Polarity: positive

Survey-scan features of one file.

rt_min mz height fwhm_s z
4.07 956.123 3.5e1 4 -
4.08 434.014 5.5e1 3 -
4.08 293.062 3.3e1 2 -
4.08 451.011 1.8e1 5 -
4.09 731.042 3.5e1 3 -
4.09 436.010 3.1e1 4 -
4.10 115.964 1.7e1 7 -
4.12 447.094 2.8e1 4 -
4.12 111.980 1.6e1 5 -
4.13 114.973 1.9e1 4 -
4.13 169.046 1.8e1 3 -
4.15 593.112 4.7e1 4 -
4.15 1151.288 4.3e1 3 -
4.15 659.093 2.3e1 6 -
4.16 569.440 1.8e1 5 -
4.17 901.123 1.7e1 4 -
4.17 565.722 1.5e1 3 -
4.18 331.548 1.7e1 2 -
4.18 708.054 1.5e1 4 -
4.19 181.048 3.7e1 4 -
4.19 112.013 1.7e1 13 -
4.20 128.951 5.7e1 12 -
4.21 177.053 1.6e1 3 -
4.22 100.508 1.6e1 5 -
4.23 655.191 6.7e1 4 -
4.23 757.217 2.5e1 6 -
4.23 112.956 1.5e1 7 -
4.24 110.015 1.3e1 7 -
4.28 646.080 1.7e1 3 -
4.28 690.077 1.6e1 4 -
4.29 1837.392 5.5e1 3 -
4.29 1211.295 4.4e1 2 -
4.29 529.039 4.1e1 3 -
4.29 694.081 2.4e1 3 -
4.29 326.041 1.6e1 4 -
4.30 599.340 1.4e1 4 -
4.32 338.087 6.3e1 3 -
4.32 111.984 2.8e1 7 -
4.32 611.163 2.5e1 3 -
4.32 145.930 1.6e1 6 -
4.33 145.923 1.2e1 4 -
4.36 741.203 3.9e1 3 -
4.36 100.508 1.4e1 9 -
4.38 105.035 2.9e1 3 -
4.38 756.178 2.7e1 3 -
4.38 813.123 2.3e1 3 -
4.38 147.046 2.1e1 2 -
4.38 169.971 1.9e1 4 -
4.38 112.017 1.8e1 5 -
4.39 780.171 2.7e1 4 -
4.39 407.054 1.8e1 3 -
4.41 755.165 2.1e1 4 -
4.41 158.003 1.1e1 4 -
4.41 464.120 3.5e1 3 -
4.41 623.136 2.1e1 3 -
4.41 652.127 1.7e1 3 -
4.42 809.176 3.7e1 4 -
4.42 840.117 3.4e1 4 -
4.42 559.050 3.3e1 3 -
4.42 341.049 1.6e1 3 -
4.42 820.206 1.6e1 4 -
4.43 141.958 3.7e1 2 -
4.43 1464.288 2.4e1 3 -
4.43 785.176 1.6e1 5 -
4.43 171.997 1.5e1 6 -
4.43 720.105 1.4e1 3 -
4.44 340.044 3.7e1 3 -
4.44 115.964 2.5e1 5 -
4.46 156.963 1.2e1 5 -
4.46 112.955 1.9e1 4 -
4.47 736.734 1.4e1 6 -
4.47 145.926 1.4e1 6 -
4.48 157.998 1.2e1 5 -
4.49 236.935 1.2e1 3 -
4.50 771.216 5.6e1 3 -
4.51 112.015 2.9e1 13 -
4.52 682.138 1.9e1 2 -
4.52 156.968 1.6e1 6 -
4.52 597.160 1.2e1 4 -
4.53 110.018 1.4e1 3 -
4.54 100.510 1.5e1 9 -
4.56 186.956 5.3e1 34 -
4.57 496.221 1.3e1 4 -
4.57 143.962 1.1e1 6 -
4.57 111.987 1.6e1 4 -
4.58 787.199 4.9e1 5 -
4.58 577.158 2.6e1 3 -
4.58 114.971 2.1e1 12 -
4.59 159.965 2.0e1 5 -
4.61 159.961 1.5e1 4 -
4.62 163.132 3.3e1 4 -
4.62 356.228 2.6e1 3 -
4.62 581.155 2.2e1 4 -
4.63 156.967 1.1e1 3 -
4.63 111.980 1.5e1 4 -
4.63 143.958 1.4e1 5 -
4.64 504.186 6.0e1 4 -
4.64 521.203 1.9e1 3 -
4.65 311.126 6.8e1 3 -
4.65 593.151 6.6e1 5 -
